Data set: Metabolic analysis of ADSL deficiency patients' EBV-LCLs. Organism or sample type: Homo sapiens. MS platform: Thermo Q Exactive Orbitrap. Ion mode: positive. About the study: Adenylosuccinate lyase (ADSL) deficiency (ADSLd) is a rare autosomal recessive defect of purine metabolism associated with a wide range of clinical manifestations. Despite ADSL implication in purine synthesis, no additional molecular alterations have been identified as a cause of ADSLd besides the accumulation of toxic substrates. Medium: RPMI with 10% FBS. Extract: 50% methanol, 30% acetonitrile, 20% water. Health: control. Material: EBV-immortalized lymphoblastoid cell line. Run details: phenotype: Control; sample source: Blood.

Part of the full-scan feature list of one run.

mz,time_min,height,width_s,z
352.055,10.58,7.5e5,23,-
212.079,10.58,3.7e5,12,-
196.039,10.58,2.3e5,10,-
173.092,10.58,2.0e5,23,-
365.105,10.58,1.9e5,6,-
76.045,10.58,1.7e5,5,-
314.171,10.58,1.4e5,9,-
288.225,10.58,1.4e5,21,-
295.096,10.58,1.4e5,9,-
103.087,10.58,1.3e5,5,-
541.161,10.60,7.7e5,9,1
195.088,10.60,6.5e5,35,-
100.076,10.60,6.4e5,25,-
101.060,10.60,6.3e5,12,-
261.121,10.60,5.2e5,9,-
99.055,10.60,4.1e5,25,-
195.123,10.60,3.7e5,26,-
220.082,10.60,3.4e5,12,-
329.174,10.60,2.7e5,11,-
404.037,10.60,2.1e5,16,-
88.039,10.60,2.0e5,9,-
402.040,10.60,1.9e5,10,-
681.119,10.60,1.8e5,10,-
242.063,10.60,1.8e5,5,-
399.144,10.60,1.7e5,6,-
401.195,10.60,1.6e5,7,-
389.178,10.60,1.5e5,8,-
225.123,10.60,9.0e4,11,-
233.059,10.62,4.0e5,12,-
168.069,10.62,2.9e5,11,-
203.103,10.62,1.5e5,6,-
304.162,10.62,8.0e4,7,-
346.047,10.64,8.8e5,10,-
637.157,10.64,5.7e5,9,1
258.110,10.64,4.5e5,20,-
615.174,10.64,3.9e5,7,-
219.174,10.64,3.7e5,21,-
252.997,10.64,3.5e5,44,-
659.138,10.64,3.1e5,10,-
235.634,10.64,2.7e5,11,-
